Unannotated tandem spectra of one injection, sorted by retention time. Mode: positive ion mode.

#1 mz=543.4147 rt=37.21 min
431.3690 34
483.3106 4
487.3572 100
500.5714 15
508.4642 6
525.4839 17
526.4151 8

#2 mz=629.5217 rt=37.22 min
363.2732 2
431.3354 18
461.3334 3
475.3977 8
487.3979 3
517.3959 35
543.4599 7
614.4974 2
629.5199 100

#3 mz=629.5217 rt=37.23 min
431.4466 21
461.4536 5
475.5067 6
487.5091 8
517.4895 100
518.2783 5
543.5596 16

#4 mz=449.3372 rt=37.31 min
123.0817 8
335.3972 4
349.3513 7
373.3949 5
389.4358 13
391.4322 12
413.4516 9
417.4253 6
419.5016 5
431.4160 100
432.3366 12
433.2280 6

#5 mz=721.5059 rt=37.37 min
184.0578 30
423.3135 12
468.4733 9
531.5705 9
533.5013 12
571.5457 46
591.4438 9
597.5690 13
601.6664 11
606.7096 10
623.6224 30
660.8844 9
661.5518 55
662.9722 14
663.6606 34
677.5189 14
678.5353 10
685.7542 33
689.7542 12
702.7944 31
703.5898 100
704.2692 37

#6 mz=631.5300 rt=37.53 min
431.4017 5
432.3966 15
433.3852 12
476.4557 5
477.4759 5
488.4947 4
489.4587 7
517.4440 8
518.4838 63
519.4299 100
544.5276 6
545.5444 17

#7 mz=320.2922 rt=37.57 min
95.0393 6
109.1156 9
121.1418 12
138.0958 6
151.1927 17
152.1721 14
157.1164 7
179.0648 8
201.1809 6
204.1987 6
207.2327 19
221.2671 7
236.2956 11
243.1824 9
263.2989 10
264.2802 8
274.3452 32
285.0952 7
301.2867 7
302.2506 100
303.2333 45
306.1229 10

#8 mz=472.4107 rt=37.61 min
248.1916 11
328.3916 19
341.3264 6
345.3407 7
346.2194 12
370.3833 7
387.3092 16
399.3502 6
409.3145 9
412.3247 27
413.3473 10
414.3099 21
415.3620 7
417.3006 42
428.2687 8
430.4294 6
434.3409 7
437.3387 26
454.3429 88
455.3711 100
456.1605 6
463.4563 9

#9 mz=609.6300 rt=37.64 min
149.0444 11
221.0836 19
239.0943 11
281.0500 11
285.0087 13
299.0609 14
355.0687 100
400.9833 7
415.0351 9
418.9938 6

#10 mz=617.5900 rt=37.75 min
227.2066 78
228.1693 10
255.2732 100
256.2392 16
283.3453 7
320.3344 20
399.0059 9
406.8324 5
485.4616 5
505.3827 7
529.6047 7
532.3308 4
541.4316 4
543.4732 5
557.3743 13
559.5767 12
561.6259 7
573.6041 4
585.5214 10
599.5109 42
600.5452 22
608.9283 12

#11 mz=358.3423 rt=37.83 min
296.3282 24
298.3132 100
313.3241 6
323.2058 4
340.3144 50
341.1751 15

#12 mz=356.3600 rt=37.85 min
104.1215 8
268.1526 12
296.2624 10
311.3431 6
320.3731 4
338.3638 100
339.3341 41

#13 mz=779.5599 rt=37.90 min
444.9601 13
457.2651 14
482.4229 12
515.5092 17
553.4683 14
593.3021 12
635.8684 11
655.7985 15
682.5865 16
694.5171 18
703.7369 42
705.6692 11
719.4771 30
720.5565 21
721.8517 55
735.4276 16
736.6771 13
743.8578 12
747.6189 18
761.7383 100
762.7083 20
771.3792 17

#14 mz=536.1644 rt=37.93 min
149.0444 50
167.0549 15
221.0834 11
223.0628 9
239.0941 7
281.0504 58
299.0609 100
326.9647 5
341.0167 8
344.9752 20
359.0274 16
415.0352 46

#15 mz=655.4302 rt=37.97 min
255.3110 12
293.2673 6
309.7717 6
341.3229 8
398.3720 6
505.2817 7
525.3754 8
543.4700 16
553.6096 10
570.2442 12
571.2196 10
579.6248 6
581.5361 19
595.5966 5
597.5518 100
599.3439 33
623.8011 5
627.6888 7
636.8214 9
637.5109 60
638.5154 28
651.5226 7

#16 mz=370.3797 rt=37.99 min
129.0387 8
147.0295 7
241.2575 11
245.2688 4
259.1947 40
297.3150 5
311.2276 4
324.3463 5
335.3197 13
339.2886 4
353.3787 67
355.0567 100

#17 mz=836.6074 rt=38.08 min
227.1666 100
227.7701 8
487.4530 5
651.6249 11
749.7380 6
819.6650 28

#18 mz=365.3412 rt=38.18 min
95.0854 44
97.1010 32
109.1009 75
111.1165 29
113.0594 100
123.0800 37
123.1164 82
127.0748 30
137.0957 37
137.1320 69
141.0906 28
151.1112 29
151.1475 56
155.1060 31
165.1268 19
165.1631 33
169.1215 20
179.1423 24
179.1790 23
294.2781 28
319.3356 23
347.3290 28

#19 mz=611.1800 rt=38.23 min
149.0444 18
167.0549 7
221.0835 25
222.0838 12
239.0940 16
240.0948 8
281.0506 10
282.0511 9
285.0088 25
286.0090 19
299.0609 21
300.0613 15
344.9759 4
345.9748 4
355.0687 69
356.0693 100
400.9838 6
401.9835 12
415.0343 6
416.0356 12
419.9932 8
554.3064 4

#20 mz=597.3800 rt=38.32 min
227.1250 5
228.1772 6
251.1300 9
255.2450 8
341.1101 9
383.3322 7
475.3773 9
487.3636 22
489.3608 36
505.3481 38
579.4233 100
580.4803 9

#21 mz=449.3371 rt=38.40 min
291.2754 4
362.4244 4
389.3406 12
391.3764 9
393.3164 5
403.4749 12
405.4382 6
413.4459 7
419.4197 23
431.3730 100
432.4084 8
433.0825 5

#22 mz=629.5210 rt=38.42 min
98.0962 4
140.1065 7
363.2732 16
388.2804 7
431.3350 85
444.3428 4
461.3329 8
475.3973 49
487.3976 9
500.4048 5
517.3953 64
543.4597 21
557.4751 5
614.4951 4
629.5181 100

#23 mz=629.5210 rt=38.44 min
431.3453 20
475.4807 6
487.4528 8
517.4610 100
543.5313 15
612.6136 6

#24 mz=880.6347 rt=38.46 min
227.1980 100
255.2977 4
283.2981 13
793.6809 6
862.8584 7
863.8242 20

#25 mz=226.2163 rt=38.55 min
86.0925 28
100.0958 13
141.1748 20
166.1024 31
167.1645 100
168.2048 8
208.1723 33
209.2056 18

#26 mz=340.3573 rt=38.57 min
310.3854 14
312.3078 100
322.3365 19
323.2161 10

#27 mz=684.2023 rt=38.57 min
149.0443 46
167.0547 13
221.0833 32
223.0626 6
225.0418 37
239.0939 23
266.9972 5
281.0499 12
285.0085 36
299.0608 21
324.9867 7
341.0165 49
355.0684 30
359.0272 100
400.9829 12
418.9940 7
429.0873 4
552.6055 4

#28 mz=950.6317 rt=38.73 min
259.2064 6
309.2743 15
639.5146 6
709.4906 10
747.5835 17
765.6158 61
785.8088 9
803.5226 28
821.5103 100
841.7147 36
859.6798 20
863.6212 6
865.7521 5
877.5920 14
888.5342 9
890.6116 11
892.6899 4
897.7749 45
914.8329 6
915.7828 30
932.9882 6
933.7898 10

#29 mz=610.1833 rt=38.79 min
149.0444 15
167.0549 4
221.0836 27
239.0941 16
266.9983 4
281.0504 11
285.0089 25
299.0610 21
344.9757 5
355.0688 100
400.9838 11
415.0356 10
418.9940 7

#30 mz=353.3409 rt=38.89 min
109.1458 6
111.1129 5
123.0502 9
125.1212 5
143.1062 7
149.1250 6
151.1523 7
167.1527 11
191.1886 9
193.2059 4
209.2022 5
241.2843 6
265.2203 7
293.1516 5
295.2439 7
297.3683 4
317.3672 26
321.3850 6
335.2760 100
336.3531 16

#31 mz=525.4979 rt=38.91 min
148.8641 19
184.0720 62
255.1198 100
268.2981 52
276.9001 22
296.3286 48
297.3344 29
321.8703 21
350.0805 21
363.3702 39
506.5627 31
507.3678 26

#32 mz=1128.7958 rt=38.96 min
227.2250 17
255.2005 100
256.1737 5
359.4048 5
885.7358 6
1111.9039 45

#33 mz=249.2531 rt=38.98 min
118.1255 33
132.0702 100
231.1082 16

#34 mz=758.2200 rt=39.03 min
149.0443 13
184.0727 100
221.0834 10
225.0423 7
239.0939 6
281.0503 18
299.0608 29
341.0167 9
355.0687 14
359.0273 18
415.0352 17
429.0876 10

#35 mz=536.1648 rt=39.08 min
149.0445 53
167.0550 16
221.0837 10
223.0629 10
239.0940 6
281.0505 61
299.0611 100
326.9645 5
341.0169 8
344.9754 21
359.0277 16
415.0355 46

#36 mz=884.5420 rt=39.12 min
93.9778 6
183.1930 5
184.0726 29
195.0480 6
227.1996 100
283.2621 14
312.3197 17
395.9815 7
400.4577 8
488.0203 7
540.2817 8
594.7043 6
659.5779 7
694.1154 8
797.4967 42

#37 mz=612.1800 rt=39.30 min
149.0444 25
151.0411 6
167.0555 6
221.0835 29
222.0847 6
223.0795 9
239.0943 18
241.0909 6
281.0502 12
283.0477 8
285.0088 24
286.0090 11
287.0064 18
299.0609 16
300.0611 6
301.0585 15
355.0688 61
356.0694 37
357.0666 100
402.9815 10
417.0334 11
420.9923 10

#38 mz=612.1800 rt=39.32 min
283.2505 4
355.1473 53
356.1273 44
357.1410 100
373.1653 6
579.1540 9
594.6757 12
595.5652 10

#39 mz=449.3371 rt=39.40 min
123.1205 6
370.3366 5
371.3112 12
389.3876 13
391.4173 6
393.2537 6
413.4223 9
419.4531 27
431.4328 100
432.4446 17
433.2548 9

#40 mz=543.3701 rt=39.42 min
340.3739 5
341.2336 9
371.4340 5
381.3196 7
431.5052 7
457.5279 5
458.3405 5
461.4659 5
467.5309 11
469.5364 7
470.4682 5
483.3548 14
485.4735 14
487.4851 33
496.5350 8
497.3203 5
499.5309 9
501.5875 5
508.5392 24
525.4455 100
526.4766 40
527.3991 10

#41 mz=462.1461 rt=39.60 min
443.5164 13
445.0242 100

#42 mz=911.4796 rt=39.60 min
124.9370 2
171.1372 4
176.9917 3
227.1995 2
309.2777 2
373.2101 2
509.2020 30
527.2122 20
583.2374 3
911.4768 100

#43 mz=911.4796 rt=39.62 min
509.2784 100
510.3679 19

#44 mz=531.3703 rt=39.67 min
221.2717 20
309.3820 5
345.2971 5
399.3250 6
417.4190 4
419.3333 6
429.4685 6
443.4310 5
445.7257 4
457.3938 17
469.3609 6
470.4865 7
471.4781 15
473.5442 15
474.7253 7
475.4859 49
485.9138 5
487.5230 5
489.5770 5
497.4685 5
499.4853 7
513.5413 100

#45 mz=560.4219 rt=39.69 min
222.1609 9
417.2150 7
442.3077 22
466.4718 8
473.5222 42
474.3600 8
475.2881 7
476.3946 10
498.4092 8
499.4700 8
500.4480 14
501.5710 20
502.5939 13
503.4090 8
504.4930 30
515.4764 14
516.4835 10
517.3336 8
525.4570 14
541.5327 27
542.5603 100
543.5339 77

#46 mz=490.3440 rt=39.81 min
103.1375 23
109.1012 37
129.0721 19
146.9998 25
215.0248 23
336.3615 100
419.9897 24

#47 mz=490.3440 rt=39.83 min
327.3152 5
329.3611 7
333.2720 5
362.3903 7
374.2572 11
402.2277 12
403.0669 7
417.2469 5
427.3817 6
430.4330 24
431.4865 9
434.3551 10
441.4389 5
447.2901 8
454.5163 16
455.4495 17
461.4860 7
462.7944 9
471.8462 10
472.5549 90
473.4395 100
481.5064 14

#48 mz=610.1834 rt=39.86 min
149.0444 48
167.0550 14
221.0835 53
225.0421 7
239.0941 37
266.9980 13
281.0504 29
285.0089 99
299.0609 49
344.9753 17
355.0688 100
359.0285 4
400.9836 26
415.0358 9
418.9942 17

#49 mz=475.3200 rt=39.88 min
109.1009 5
306.1324 5
361.1914 12
362.1954 60
363.1981 100
418.2575 23
419.2602 88
475.3239 20

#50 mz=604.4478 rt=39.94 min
265.2668 12
281.3055 10
380.4306 11
472.5392 7
473.4566 10
516.6149 10
517.6229 8
519.2974 20
540.5267 11
542.9435 7
544.5433 19
545.5092 24
546.6191 33
560.6085 8
563.1267 12
568.6719 13
573.8063 15
577.3689 9
585.6265 11
586.5724 100
587.5786 72
595.9807 7

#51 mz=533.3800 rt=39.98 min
417.4856 8
445.4056 7
459.4990 8
473.4940 100
474.4102 100
475.4097 17
497.7152 7
514.6697 10
515.5679 61
516.5338 17
524.5319 5
525.2727 4

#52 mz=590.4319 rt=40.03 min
505.4319 6
530.5220 6
532.5408 6
572.5236 22
573.4881 100

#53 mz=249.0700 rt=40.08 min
132.1405 100
193.1975 4
221.2122 6

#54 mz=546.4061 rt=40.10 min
420.3649 5
472.5417 6
473.3448 93
476.4045 7
487.5324 4
489.4593 5
490.4050 20
503.4500 5
510.5639 6
511.4969 5
527.7466 8
528.5605 39
529.4476 100
537.8953 6

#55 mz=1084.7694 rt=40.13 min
227.1973 40
255.2232 100
255.9065 5
1066.9196 4
1067.9030 35

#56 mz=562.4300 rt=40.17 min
362.1376 10
363.0903 6
447.4135 5
467.2293 16
474.8048 17
475.4401 22
476.4695 12
477.4110 5
501.3856 8
502.3931 29
503.3803 6
504.5086 13
506.2872 10
519.4367 6
527.0387 13
530.5427 9
533.3073 5
543.6250 18
544.5976 100
545.4145 36
546.5799 5
554.0189 9

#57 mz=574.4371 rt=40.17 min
102.1275 100
103.1307 16

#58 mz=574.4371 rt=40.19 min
238.2374 5
291.2019 7
339.3448 8
433.4267 8
462.4009 6
473.4443 7
474.3648 15
487.5602 6
490.7860 8
515.4122 21
516.5364 21
517.4826 32
518.8623 15
519.7510 17
530.5617 6
533.4003 7
539.4567 9
540.4003 6
543.5488 11
556.4207 10
557.5190 100
558.4336 26

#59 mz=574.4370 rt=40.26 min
227.2494 20
228.2036 6
429.4217 9
473.3898 57
476.6529 6
489.4302 14
497.5579 12
500.4861 8
511.3194 10
514.3679 12
515.3984 33
516.5250 100
517.4507 8
518.4504 11
519.1857 8
529.7855 9
538.4879 8
539.5781 10
555.6486 31
556.5288 55
557.3940 31
565.0717 7

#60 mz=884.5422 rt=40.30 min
227.1940 37
363.3066 14
498.3184 23
529.5408 13
544.2749 18
546.4056 13
649.4775 13
752.6022 21
761.6257 27
783.8822 13
785.0488 16
797.7163 100
798.8668 18
799.7302 33
806.7875 13
810.8131 24
824.7423 19
826.9220 44
840.5038 23
849.7565 17
866.7839 89
867.7699 49

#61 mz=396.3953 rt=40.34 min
130.0507 4
249.2259 7
250.2826 4
253.2488 5
284.3348 16
323.3538 8
337.3516 7
338.4027 7
351.3777 5
360.4325 12
378.4142 100
379.3362 31

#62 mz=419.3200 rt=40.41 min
127.0372 47
149.0742 7
167.0000 10
261.1973 6
275.0649 82
279.2238 5
293.1414 66
307.2645 6
361.2239 5
362.2761 24
363.2303 100
401.4173 32
402.3030 4

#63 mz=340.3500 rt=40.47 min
227.2463 4
304.3477 56
305.3533 55
322.3951 97
323.3652 100

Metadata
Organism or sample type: Homo sapiens
Acquired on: LTQ Orbitrap Velos
Time: 12 h
Treatment: icMERS-CoV infection
Material: primary lung fibroblasts
Method: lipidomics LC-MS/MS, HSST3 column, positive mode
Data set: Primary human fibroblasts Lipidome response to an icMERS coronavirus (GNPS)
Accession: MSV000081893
